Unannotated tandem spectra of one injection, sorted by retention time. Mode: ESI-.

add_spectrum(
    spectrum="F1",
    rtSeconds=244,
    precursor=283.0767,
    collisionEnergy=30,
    ms2=[(61.9888, 100)]
)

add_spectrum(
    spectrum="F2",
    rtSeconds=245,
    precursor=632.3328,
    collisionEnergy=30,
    ms2=[(159.0935, 5), (161.8149, 7), (204.0622, 5), (594.3491, 100), (596.3476, 13), (596.3922, 6)]
)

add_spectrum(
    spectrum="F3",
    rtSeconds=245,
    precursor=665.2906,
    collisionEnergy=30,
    ms2=[(61.9896, 4), (577.2329, 100), (621.2675, 53), (665.2896, 28)]
)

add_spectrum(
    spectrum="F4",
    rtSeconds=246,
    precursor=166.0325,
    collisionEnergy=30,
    ms2=[(41.9992, 24), (45.9937, 5), (92.0246, 41), (108.0218, 33), (121.0294, 6), (123.0321, 100), (136.0400, 19), (136.0523, 31)]
)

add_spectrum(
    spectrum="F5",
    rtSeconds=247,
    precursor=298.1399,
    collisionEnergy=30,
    ms2=[(59.0120, 30), (61.9944, 10), (124.0381, 50), (130.0864, 62), (133.9864, 30), (143.1246, 100), (197.1244, 27), (236.1311, 30), (254.1611, 41), (298.1427, 17)]
)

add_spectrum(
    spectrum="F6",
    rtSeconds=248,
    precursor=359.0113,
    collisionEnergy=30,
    ms2=[(59.0145, 36), (156.9810, 6), (157.0353, 5), (173.0120, 21), (201.0259, 33), (217.0017, 100), (258.9724, 2), (298.9918, 4)]
)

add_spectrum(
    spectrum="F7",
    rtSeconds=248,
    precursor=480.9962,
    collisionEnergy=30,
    ms2=[(300.9362, 69), (354.9225, 100)]
)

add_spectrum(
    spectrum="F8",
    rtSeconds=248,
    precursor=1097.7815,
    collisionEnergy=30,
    ms2=[(1097.6439, 2), (1097.6951, 1), (1097.7981, 100), (1097.8926, 2)]
)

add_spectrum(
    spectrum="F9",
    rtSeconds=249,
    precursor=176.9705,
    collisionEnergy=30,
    ms2=[(59.0170, 82), (76.9708, 31), (126.9275, 100)]
)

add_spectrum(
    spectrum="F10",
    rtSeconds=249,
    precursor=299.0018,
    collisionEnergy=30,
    ms2=[(59.0147, 65), (156.9818, 16), (172.9591, 17), (173.0127, 100), (198.9915, 12), (216.9984, 31), (223.0335, 63)]
)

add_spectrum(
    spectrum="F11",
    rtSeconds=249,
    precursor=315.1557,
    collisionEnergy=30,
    ms2=[(59.0136, 9), (80.9697, 11), (248.9759, 42), (255.2279, 100)]
)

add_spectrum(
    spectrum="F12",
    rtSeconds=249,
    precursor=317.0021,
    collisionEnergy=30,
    ms2=[(59.0148, 41), (61.9910, 9), (156.9810, 71), (159.0157, 93), (194.9022, 24), (201.0267, 24), (216.9994, 100), (298.9893, 49)]
)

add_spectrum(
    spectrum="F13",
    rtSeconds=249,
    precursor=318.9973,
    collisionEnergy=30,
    ms2=[(59.0157, 95), (158.9537, 78), (176.9758, 83), (258.9830, 100), (282.9825, 70)]
)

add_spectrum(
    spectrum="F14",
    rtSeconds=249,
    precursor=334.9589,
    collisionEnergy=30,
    ms2=[(112.9900, 100), (274.9400, 94)]
)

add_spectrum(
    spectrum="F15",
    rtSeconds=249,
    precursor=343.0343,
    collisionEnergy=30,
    ms2=[(59.0137, 45), (157.0347, 23), (201.0237, 100)]
)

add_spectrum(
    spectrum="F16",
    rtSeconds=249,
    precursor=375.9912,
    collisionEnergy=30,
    ms2=[(59.0168, 23), (217.9990, 100)]
)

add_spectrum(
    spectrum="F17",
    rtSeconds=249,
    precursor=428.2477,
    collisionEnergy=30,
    ms2=[(428.2492, 100)]
)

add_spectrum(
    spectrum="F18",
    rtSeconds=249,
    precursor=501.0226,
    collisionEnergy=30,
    ms2=[(59.0147, 12), (217.0004, 100)]
)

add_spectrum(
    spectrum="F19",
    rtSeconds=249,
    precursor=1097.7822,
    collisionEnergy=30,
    ms2=[(1097.7905, 100)]
)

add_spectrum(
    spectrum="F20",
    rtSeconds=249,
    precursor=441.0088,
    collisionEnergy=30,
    ms2=[(59.0093, 3), (59.0173, 2), (201.0274, 27), (216.9990, 100), (314.9022, 9), (340.9609, 11), (358.9216, 9), (396.8898, 8)]
)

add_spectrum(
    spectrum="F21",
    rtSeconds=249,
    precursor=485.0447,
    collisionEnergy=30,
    ms2=[(61.9874, 20), (201.0268, 100), (320.9938, 10), (343.0344, 38), (358.9823, 8), (422.8461, 35), (422.9110, 29), (448.8734, 30), (466.8301, 12)]
)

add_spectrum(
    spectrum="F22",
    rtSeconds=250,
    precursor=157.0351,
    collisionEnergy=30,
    ms2=[(59.0145, 100)]
)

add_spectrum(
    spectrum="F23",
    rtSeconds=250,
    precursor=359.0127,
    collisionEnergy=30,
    ms2=[(59.0143, 38), (156.9796, 3), (157.0351, 4), (173.0128, 13), (201.0265, 29), (217.0010, 100), (258.9759, 2)]
)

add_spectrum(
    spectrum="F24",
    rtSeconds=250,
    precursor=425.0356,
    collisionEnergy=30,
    ms2=[(59.0135, 5), (201.0281, 100), (343.0274, 6)]
)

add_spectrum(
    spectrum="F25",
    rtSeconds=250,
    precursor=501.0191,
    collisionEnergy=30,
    ms2=[(201.0274, 37), (216.9999, 100), (359.0038, 27), (400.9659, 5), (438.9726, 11)]
)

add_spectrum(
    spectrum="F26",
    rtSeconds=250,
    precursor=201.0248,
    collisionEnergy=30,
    ms2=[(59.0149, 100)]
)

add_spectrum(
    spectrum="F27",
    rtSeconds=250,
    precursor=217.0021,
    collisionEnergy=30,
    ms2=[(59.0142, 100), (112.9922, 2), (156.9815, 14)]
)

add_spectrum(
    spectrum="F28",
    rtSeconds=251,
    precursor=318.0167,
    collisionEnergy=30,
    ms2=[(59.0160, 44), (61.9893, 7), (142.0006, 42), (150.0396, 32), (159.0148, 100), (160.0167, 67), (160.0301, 22), (177.8896, 59), (195.8984, 12), (217.0059, 52)]
)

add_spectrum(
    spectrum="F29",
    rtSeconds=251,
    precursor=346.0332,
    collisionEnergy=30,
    ms2=[(59.0146, 100), (159.0269, 22), (202.0205, 12)]
)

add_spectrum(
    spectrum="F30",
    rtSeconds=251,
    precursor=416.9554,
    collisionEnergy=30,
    ms2=[(59.0149, 14), (61.9865, 3), (217.0125, 10), (311.2085, 8), (312.8631, 4), (327.1090, 8), (343.1860, 12), (343.2016, 6), (356.9280, 12), (356.9787, 100), (372.8923, 13), (372.9614, 17), (387.2283, 17), (398.9910, 26)]
)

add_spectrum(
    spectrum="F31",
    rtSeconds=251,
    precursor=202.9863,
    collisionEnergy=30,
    ms2=[(59.0145, 100)]
)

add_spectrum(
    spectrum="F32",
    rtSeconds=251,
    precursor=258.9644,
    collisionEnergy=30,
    ms2=[(59.0127, 29), (78.9250, 38), (96.9609, 100)]
)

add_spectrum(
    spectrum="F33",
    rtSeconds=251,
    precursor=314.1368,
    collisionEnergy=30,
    ms2=[(61.9937, 100)]
)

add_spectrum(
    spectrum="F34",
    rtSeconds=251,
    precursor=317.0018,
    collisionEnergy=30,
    ms2=[(59.0141, 47), (159.0134, 100), (173.0179, 21), (174.9874, 7), (194.9019, 22), (201.0224, 37), (216.9999, 82), (238.9639, 8), (256.9896, 42), (298.9950, 18)]
)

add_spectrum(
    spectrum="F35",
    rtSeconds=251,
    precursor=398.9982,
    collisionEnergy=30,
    ms2=[(59.0140, 31), (159.0154, 86), (174.9911, 54), (216.9949, 100), (272.9537, 67), (298.9986, 23), (310.9164, 96)]
)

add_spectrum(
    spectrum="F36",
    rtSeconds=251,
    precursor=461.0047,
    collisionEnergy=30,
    ms2=[(59.0157, 19), (159.0145, 79), (161.0133, 32), (400.9813, 100)]
)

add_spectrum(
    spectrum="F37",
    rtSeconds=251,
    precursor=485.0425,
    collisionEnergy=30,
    ms2=[(59.0162, 2), (201.0229, 100), (201.0340, 17), (343.0369, 57), (358.9450, 6)]
)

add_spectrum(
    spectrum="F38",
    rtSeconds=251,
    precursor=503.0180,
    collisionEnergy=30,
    ms2=[(217.0025, 100), (218.0059, 20), (359.0030, 13), (376.9517, 26)]
)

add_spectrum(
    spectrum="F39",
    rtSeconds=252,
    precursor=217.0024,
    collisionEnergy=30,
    ms2=[(59.0140, 100), (156.9807, 15)]
)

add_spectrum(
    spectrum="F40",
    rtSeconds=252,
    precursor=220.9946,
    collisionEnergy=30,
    ms2=[(59.0145, 100), (73.0418, 33), (164.0681, 6)]
)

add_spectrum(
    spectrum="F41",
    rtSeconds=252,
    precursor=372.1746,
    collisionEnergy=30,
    ms2=[(143.0841, 87), (187.0800, 100)]
)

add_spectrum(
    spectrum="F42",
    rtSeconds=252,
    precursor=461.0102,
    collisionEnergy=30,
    ms2=[(217.0011, 100)]
)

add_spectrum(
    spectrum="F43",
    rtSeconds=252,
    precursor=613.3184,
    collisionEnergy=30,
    ms2=[(569.2850, 22), (594.8572, 5), (613.3143, 100)]
)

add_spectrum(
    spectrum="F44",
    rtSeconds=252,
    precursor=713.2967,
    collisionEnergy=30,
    ms2=[(152.9951, 10), (171.0081, 5), (485.2550, 4), (485.2811, 6), (713.3047, 100)]
)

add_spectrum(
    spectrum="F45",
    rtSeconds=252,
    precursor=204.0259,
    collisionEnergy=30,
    ms2=[(59.0157, 39), (61.9915, 100)]
)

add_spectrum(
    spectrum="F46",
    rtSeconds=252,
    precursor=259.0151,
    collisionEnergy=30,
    ms2=[(59.0157, 49), (159.0181, 100)]
)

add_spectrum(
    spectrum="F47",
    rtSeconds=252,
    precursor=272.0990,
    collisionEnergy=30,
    ms2=[(130.0871, 100), (130.0970, 24)]
)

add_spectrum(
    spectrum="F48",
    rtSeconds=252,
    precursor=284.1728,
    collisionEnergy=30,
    ms2=[(59.0163, 74), (61.9886, 100), (158.0367, 24)]
)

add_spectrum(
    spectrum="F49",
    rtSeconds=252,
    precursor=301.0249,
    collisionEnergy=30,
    ms2=[(59.0137, 100), (115.0244, 40), (141.0036, 8), (159.0136, 97), (174.9615, 22), (201.0308, 26)]
)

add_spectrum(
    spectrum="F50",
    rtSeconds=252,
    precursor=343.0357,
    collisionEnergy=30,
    ms2=[(59.0139, 42), (157.0334, 21), (201.0234, 100), (216.9723, 3)]
)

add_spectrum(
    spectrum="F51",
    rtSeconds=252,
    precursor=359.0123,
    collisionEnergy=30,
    ms2=[(59.0148, 33), (156.9799, 4), (157.0346, 9), (173.0121, 32), (201.0229, 20), (201.0352, 3), (217.0021, 100)]
)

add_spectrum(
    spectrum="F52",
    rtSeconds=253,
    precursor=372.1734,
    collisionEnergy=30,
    ms2=[(130.0474, 53), (130.0618, 100), (166.0875, 75), (184.0950, 16)]
)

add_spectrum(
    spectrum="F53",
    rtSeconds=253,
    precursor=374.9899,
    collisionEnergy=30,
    ms2=[(59.0149, 19), (156.9799, 7), (173.0142, 25), (217.0034, 100), (338.9708, 6)]
)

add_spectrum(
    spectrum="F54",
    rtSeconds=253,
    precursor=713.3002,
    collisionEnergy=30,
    ms2=[(170.9986, 12), (485.2616, 29), (485.2837, 15), (713.3090, 100)]
)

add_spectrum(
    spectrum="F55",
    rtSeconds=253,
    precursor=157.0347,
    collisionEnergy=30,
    ms2=[(59.0139, 100)]
)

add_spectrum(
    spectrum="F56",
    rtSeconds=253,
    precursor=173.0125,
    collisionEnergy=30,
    ms2=[(136.9356, 100)]
)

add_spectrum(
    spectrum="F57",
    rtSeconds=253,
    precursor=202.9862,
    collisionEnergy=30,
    ms2=[(59.0141, 100), (115.0440, 3)]
)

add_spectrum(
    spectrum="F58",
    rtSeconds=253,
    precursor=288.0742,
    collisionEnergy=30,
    ms2=[(59.0162, 4), (130.0872, 100)]
)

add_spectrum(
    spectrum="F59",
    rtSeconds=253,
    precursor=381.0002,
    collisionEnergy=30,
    ms2=[(217.0025, 100), (260.9507, 27), (320.9771, 15)]
)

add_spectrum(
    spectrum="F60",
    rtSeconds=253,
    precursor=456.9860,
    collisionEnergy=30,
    ms2=[(59.0141, 15), (201.0314, 23), (216.9995, 100), (356.9407, 23)]
)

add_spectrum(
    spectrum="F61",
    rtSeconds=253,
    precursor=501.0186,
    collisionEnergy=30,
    ms2=[(59.0149, 4), (201.0215, 28), (201.0370, 6), (217.0016, 100), (343.0366, 5), (359.0051, 72), (400.9562, 5), (400.9702, 3), (464.9062, 12), (482.9541, 12)]
)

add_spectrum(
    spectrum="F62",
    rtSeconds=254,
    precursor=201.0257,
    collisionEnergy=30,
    ms2=[(59.0144, 100)]
)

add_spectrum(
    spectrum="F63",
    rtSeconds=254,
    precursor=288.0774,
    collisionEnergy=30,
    ms2=[(59.0108, 4), (97.0418, 14), (130.0883, 100), (139.0515, 16), (142.9699, 11)]
)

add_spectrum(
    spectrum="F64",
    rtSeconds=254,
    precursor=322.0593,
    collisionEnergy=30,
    ms2=[(105.0015, 100)]
)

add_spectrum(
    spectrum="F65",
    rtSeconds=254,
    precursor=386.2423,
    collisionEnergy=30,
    ms2=[(131.0855, 97), (386.2441, 100)]
)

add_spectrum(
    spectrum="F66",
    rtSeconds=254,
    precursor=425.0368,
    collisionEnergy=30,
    ms2=[(59.0149, 11), (61.9937, 4), (201.0205, 100)]
)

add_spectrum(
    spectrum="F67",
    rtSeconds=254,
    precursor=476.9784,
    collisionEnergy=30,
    ms2=[(334.9685, 90), (416.9441, 100)]
)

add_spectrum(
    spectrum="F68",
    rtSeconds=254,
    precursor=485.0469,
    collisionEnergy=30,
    ms2=[(59.0146, 7), (201.0253, 100), (358.9635, 24)]
)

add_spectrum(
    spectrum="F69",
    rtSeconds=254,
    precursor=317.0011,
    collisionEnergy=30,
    ms2=[(59.0125, 5), (59.0207, 7), (116.9305, 10), (141.0152, 11), (159.0142, 100), (216.9999, 20), (256.9783, 4), (256.9974, 11), (280.9870, 23), (298.9779, 8)]
)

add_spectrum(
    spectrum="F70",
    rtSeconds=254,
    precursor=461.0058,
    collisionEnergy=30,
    ms2=[(161.0115, 38), (303.0255, 100), (303.0889, 32), (316.9918, 54), (318.9987, 32), (358.9648, 23), (374.9558, 47), (399.9856, 60), (400.9839, 61)]
)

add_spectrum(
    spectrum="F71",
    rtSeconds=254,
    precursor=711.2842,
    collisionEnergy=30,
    ms2=[(483.2452, 15), (711.2898, 100)]
)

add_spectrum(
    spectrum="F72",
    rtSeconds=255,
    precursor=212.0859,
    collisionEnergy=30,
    ms2=[(130.0836, 72), (130.0932, 100)]
)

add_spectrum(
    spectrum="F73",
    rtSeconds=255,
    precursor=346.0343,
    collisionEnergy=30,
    ms2=[(59.0156, 23), (129.0211, 11), (159.0334, 51), (202.0271, 100)]
)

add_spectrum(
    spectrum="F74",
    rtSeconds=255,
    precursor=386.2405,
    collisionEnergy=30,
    ms2=[(126.9051, 9), (173.1031, 50), (305.9650, 100)]
)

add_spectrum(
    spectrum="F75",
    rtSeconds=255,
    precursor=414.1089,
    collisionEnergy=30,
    ms2=[(59.0145, 16), (130.0892, 86), (272.1056, 100), (295.0334, 35), (354.0418, 76)]
)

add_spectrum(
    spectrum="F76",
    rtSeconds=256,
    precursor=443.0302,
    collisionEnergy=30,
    ms2=[(116.9287, 12), (130.0824, 10), (141.0110, 21), (159.0139, 16), (201.0173, 3), (201.0362, 9), (203.0214, 36), (217.0038, 22), (219.0166, 10), (301.0259, 100), (314.9687, 4)]
)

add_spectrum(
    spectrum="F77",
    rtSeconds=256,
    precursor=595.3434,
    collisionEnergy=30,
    ms2=[(130.0869, 1), (145.1054, 1), (296.1661, 2), (412.2482, 4), (412.2690, 5), (595.3452, 100)]
)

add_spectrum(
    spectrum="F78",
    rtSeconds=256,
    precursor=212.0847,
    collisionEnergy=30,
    ms2=[(130.0863, 100)]
)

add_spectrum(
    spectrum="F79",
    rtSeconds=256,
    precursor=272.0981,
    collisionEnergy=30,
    ms2=[(59.0122, 4), (61.9909, 6), (130.0873, 100), (210.0580, 9), (212.0672, 9)]
)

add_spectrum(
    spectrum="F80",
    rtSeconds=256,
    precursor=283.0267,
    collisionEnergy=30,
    ms2=[(59.0143, 28), (61.9884, 100), (157.0320, 8), (201.0239, 4)]
)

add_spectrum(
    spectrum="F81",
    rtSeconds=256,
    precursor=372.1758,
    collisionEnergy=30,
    ms2=[(88.0391, 14), (130.0524, 44), (130.0846, 5), (143.0807, 41), (144.1006, 11), (166.0892, 19), (183.0766, 8), (187.0704, 100), (187.0784, 16), (212.0764, 22), (214.1208, 22), (215.1415, 4), (297.1366, 21), (372.1777, 34)]
)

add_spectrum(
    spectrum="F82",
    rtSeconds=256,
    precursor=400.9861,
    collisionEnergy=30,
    ms2=[(59.0149, 12), (294.8828, 19), (296.9625, 37), (300.9648, 56), (340.9965, 100)]
)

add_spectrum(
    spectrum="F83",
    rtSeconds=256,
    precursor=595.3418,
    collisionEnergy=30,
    ms2=[(412.2359, 4), (595.3433, 100)]
)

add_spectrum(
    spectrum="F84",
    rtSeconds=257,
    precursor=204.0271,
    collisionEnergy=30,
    ms2=[(59.0147, 100), (60.0208, 48)]
)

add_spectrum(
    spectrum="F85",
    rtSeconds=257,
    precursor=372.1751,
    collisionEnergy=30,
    ms2=[(74.0243, 5), (128.0348, 6), (130.0520, 25), (130.0860, 12), (143.0817, 31), (166.0878, 9), (183.0810, 13), (184.0972, 13), (187.0705, 100), (202.1045, 9), (215.1395, 7), (243.1293, 18), (258.1098, 16), (372.1737, 29)]
)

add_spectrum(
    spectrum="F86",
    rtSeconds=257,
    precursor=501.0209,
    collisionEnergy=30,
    ms2=[(130.0873, 7), (201.0267, 26), (217.0040, 100), (288.0777, 4), (343.1611, 8), (359.0072, 37), (359.0286, 21), (418.9156, 12), (464.9074, 2), (465.1450, 5)]
)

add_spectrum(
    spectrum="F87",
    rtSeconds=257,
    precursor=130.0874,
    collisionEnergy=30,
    ms2=[(44.9982, 31), (57.9756, 14), (130.0851, 100)]
)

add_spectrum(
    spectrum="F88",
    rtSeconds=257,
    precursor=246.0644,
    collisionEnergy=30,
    ms2=[(98.9763, 39), (130.0867, 100), (138.0563, 46), (150.0601, 24)]
)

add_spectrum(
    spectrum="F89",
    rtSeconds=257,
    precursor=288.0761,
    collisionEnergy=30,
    ms2=[(58.0285, 3), (59.0137, 3), (97.0425, 4), (130.0884, 100), (138.0431, 4), (142.9640, 3), (154.0592, 6), (226.0336, 5)]
)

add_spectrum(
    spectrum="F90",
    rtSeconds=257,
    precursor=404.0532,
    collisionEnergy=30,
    ms2=[(228.0561, 91), (272.9628, 100)]
)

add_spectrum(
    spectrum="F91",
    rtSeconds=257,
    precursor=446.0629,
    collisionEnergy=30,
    ms2=[(130.0872, 20), (217.0035, 11), (288.0754, 100)]
)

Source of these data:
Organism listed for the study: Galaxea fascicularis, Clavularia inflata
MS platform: ABI Sciex 6600 TripleTOF
Study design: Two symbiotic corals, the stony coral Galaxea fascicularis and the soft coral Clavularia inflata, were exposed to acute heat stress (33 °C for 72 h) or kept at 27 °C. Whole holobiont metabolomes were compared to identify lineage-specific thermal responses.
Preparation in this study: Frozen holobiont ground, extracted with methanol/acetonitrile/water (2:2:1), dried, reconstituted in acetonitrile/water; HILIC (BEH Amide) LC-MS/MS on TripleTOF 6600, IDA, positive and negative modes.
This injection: time: 72 h; method: HILIC, negative mode; material: whole coral holobiont; treatment: control (27 °C)
Dataset: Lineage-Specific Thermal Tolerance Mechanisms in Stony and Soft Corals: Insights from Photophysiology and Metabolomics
